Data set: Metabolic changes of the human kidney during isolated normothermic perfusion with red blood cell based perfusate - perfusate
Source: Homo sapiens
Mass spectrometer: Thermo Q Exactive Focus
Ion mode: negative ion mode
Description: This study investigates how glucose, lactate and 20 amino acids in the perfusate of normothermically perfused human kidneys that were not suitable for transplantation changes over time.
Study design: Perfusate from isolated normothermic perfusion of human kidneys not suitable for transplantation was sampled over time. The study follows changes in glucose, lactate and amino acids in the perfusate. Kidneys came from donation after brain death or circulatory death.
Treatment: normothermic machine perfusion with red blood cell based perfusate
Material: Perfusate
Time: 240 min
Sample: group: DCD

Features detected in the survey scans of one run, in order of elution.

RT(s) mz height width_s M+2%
1120 167.983 2.2e5 347 -
1120 122.025 3.5e4 41 -
1121 125.900 4.1e4 6 -
1121 140.986 1.1e5 55 -
1122 342.947 4.8e4 98 -
1122 130.060 2.9e4 18 -
1124 430.836 6.0e4 45 -
1125 125.900 3.1e4 5 -
1125 288.082 6.7e4 31 -
1126 236.920 9.1e4 49 -
1126 390.878 6.7e4 48 -
1126 298.895 4.2e4 37 -
1126 467.047 3.5e4 19 -
1126 174.899 4.2e4 9 -
1127 464.036 1.6e5 360 -
1127 235.922 1.1e5 53 -
1127 76.970 9.1e4 4 -
1127 294.993 9.1e4 57 -
1127 331.910 7.7e4 51 -
1127 368.944 7.4e4 52 -
1127 313.900 4.8e4 45 -
1128 372.867 5.1e4 40 -
1128 356.907 4.8e4 49 -
1128 125.900 3.6e4 8 -
1128 196.895 8.3e4 144 -
1129 156.012 6.0e4 486 -
1130 168.980 1.5e5 355 -
1130 191.056 2.8e4 87 -
1130 175.018 6.5e4 6 -
1130 119.069 5.2e4 13 -
1130 158.952 4.3e4 3 -
1131 294.890 1.4e5 58 -
1131 254.931 7.1e4 48 -
1131 256.939 2.9e4 44 -
1132 253.933 1.1e5 53 -
1132 174.899 3.6e4 4 -
1133 118.999 5.0e4 7 -
1133 174.894 6.0e4 14 -
1133 158.952 4.6e4 1 -
1133 428.911 4.2e4 45 -
1133 350.861 3.9e4 64 -
1133 749.125 2.8e4 53 -
1135 119.001 5.0e4 3 -
1135 125.900 3.5e4 10 -
1136 309.174 3.1e4 75 -
1136 332.084 1.5e5 424 -
1136 408.888 1.1e5 49 -
1136 314.897 3.9e4 45 -
1137 156.005 1.8e5 550 -
1137 76.970 8.5e4 4 -
1138 96.960 9.8e4 50 -
1138 228.009 2.9e4 13 -
1139 254.938 4.9e4 51 -
1139 344.998 3.6e4 41 -
1139 76.970 1.1e5 4 -
1140 288.949 4.0e4 33 -
1140 78.959 7.2e4 20 -
1141 110.976 3.2e4 73 -
1141 169.087 2.9e4 35 -
1143 174.899 4.8e4 8 -
1143 137.035 3.3e4 307 -
1143 190.035 3.8e4 55 -
1144 79.956 2.9e4 9 -
1144 348.921 2.8e4 42 -
1144 76.970 1.0e5 5 -
1144 388.893 4.0e4 45 -
1145 424.077 3.9e4 93 -
1145 286.917 2.9e4 62 -
1146 78.959 5.2e4 14 -
1147 196.910 1.0e5 72 -
1147 119.000 4.7e4 8 -
1147 112.955 4.6e4 86 -
1147 139.007 4.5e4 64 -
1147 188.059 3.9e4 103 -
1148 167.987 4.7e4 261 -
1148 125.900 3.9e4 6 -
1149 76.970 1.0e5 5 -
1149 205.072 3.0e4 14 -
1149 270.925 2.9e4 49 -
1149 265.148 8.4e4 83 -
1150 163.025 4.0e4 58 -
1150 197.903 3.9e4 69 -
1150 96.977 1.3e5 38 -
1151 175.020 3.3e4 8 -
1152 119.070 4.4e4 9 -
1152 78.959 4.3e4 9 -
1153 76.970 1.1e5 2 -
1153 147.946 4.6e4 144 -
1154 273.883 1.4e5 76 -
1154 78.958 3.5e4 16 -
1154 174.895 3.4e4 12 -
1155 213.964 4.7e4 84 -
1155 125.900 5.6e4 11 -
1156 292.087 7.9e4 54 -
1156 289.076 2.5e5 60 -
1156 285.919 6.0e4 68 -
1157 76.970 9.9e4 3 -
1157 78.959 3.3e4 5 -
1157 236.929 9.7e4 52 -
1157 184.994 1.1e5 352 -
1157 316.045 9.7e4 59 -
1158 76.970 1.0e5 2 -
1158 176.895 2.8e4 55 -
1159 96.977 1.3e5 2 -
1159 158.952 9.1e4 44 -
1159 79.956 3.2e4 5 -
1160 76.970 8.9e4 2 -
1161 78.959 3.2e4 9 -
1162 216.854 8.3e4 56 -
1162 270.062 4.5e4 48 -
1162 119.001 4.1e4 2 -
1163 174.899 4.9e4 56 -
1163 125.900 4.6e4 11 -
1164 125.900 4.3e4 10 -
1164 76.970 1.1e5 5 -
1166 79.956 3.1e4 12 -
1167 140.986 7.6e4 7 -
1168 119.000 4.6e4 13 -
1171 436.059 1.0e5 140 -
1171 186.077 9.7e4 115 -
1173 96.977 1.4e5 16 -
1174 76.970 1.2e5 8 -
1174 272.063 1.2e5 98 -
1175 615.174 7.6e4 108 -
1175 140.986 7.3e4 17 -
1175 290.107 4.1e4 40 -
1175 270.889 3.9e4 54 -
1177 168.050 1.5e5 252 -
1177 76.970 1.3e5 9 -
1177 125.900 4.9e4 6 -
1177 96.977 1.3e5 3 -
1178 119.069 4.2e4 16 -
1178 125.900 4.2e4 5 -
1180 249.987 3.6e4 73 -
1180 96.977 1.3e5 2 -
1180 79.956 2.9e4 7 -
1181 288.082 1.0e5 103 -
1181 125.900 4.4e4 6 -
1181 132.030 3.3e4 55 -
1182 232.979 1.5e5 152 -
1183 368.081 1.3e5 149 -
1185 348.934 5.0e4 77 -
1186 119.070 3.7e4 10 -
1187 244.961 7.7e4 176 -
1188 123.902 1.2e5 249 -
1188 125.900 3.9e4 7 -
1189 96.977 1.4e5 12 -
1189 76.970 1.2e5 4 -
1191 119.000 4.2e4 19 -
1191 119.071 3.3e4 3 -
1191 229.119 7.4e4 94 -
1192 79.956 2.8e4 5 -
1192 125.900 4.2e4 5 -
1192 222.968 3.6e4 73 -
1193 616.176 2.9e4 20 -
1194 119.069 4.0e4 4 -
1194 167.057 1.8e5 319 -
1194 76.970 1.2e5 4 -
1194 220.971 7.3e4 98 -
1194 248.989 4.0e4 66 -
1194 557.150 4.0e4 131 -
1196 119.000 3.9e4 3 -
1196 96.977 1.4e5 4 -
1196 125.900 4.1e4 3 -
1198 125.900 4.1e4 6 -
1199 140.986 6.8e4 36 -
1200 76.970 1.2e5 4 -
1200 96.977 1.5e5 4 -
1200 79.956 2.9e4 7 -
1201 118.999 3.9e4 3 -
1201 100.985 1.7e5 74 -
1202 292.115 4.4e4 79 -
1203 187.072 3.7e4 94 -
1203 79.956 2.8e4 2 -
1203 76.970 1.1e5 2 -
1204 157.976 5.3e4 218 -
1205 96.977 1.5e5 4 -
1206 125.900 3.8e4 12 -
1206 119.000 3.7e4 10 -
1207 119.070 3.5e4 2 -
1208 96.977 1.6e5 4 -
1209 79.956 2.9e4 5 -
1209 125.900 3.3e4 6 -
1213 96.977 1.5e5 3 -
1215 154.947 1.3e5 177 -
1216 96.977 1.4e5 2 -
1217 119.001 3.7e4 4 -
1218 125.900 4.1e4 10 -
1218 76.970 1.3e5 4 -
1218 151.026 1.2e5 212 -
1219 96.977 1.4e5 3 -
1219 76.970 1.3e5 3 -
1220 236.953 1.1e5 106 -
1222 304.078 5.5e4 91 -
1222 96.977 1.5e5 6 -
1222 210.931 1.1e5 132 -
1222 556.156 6.7e4 139 -
1223 153.992 3.7e4 236 -
1224 76.970 1.3e5 4 -
1224 125.900 3.2e4 5 -
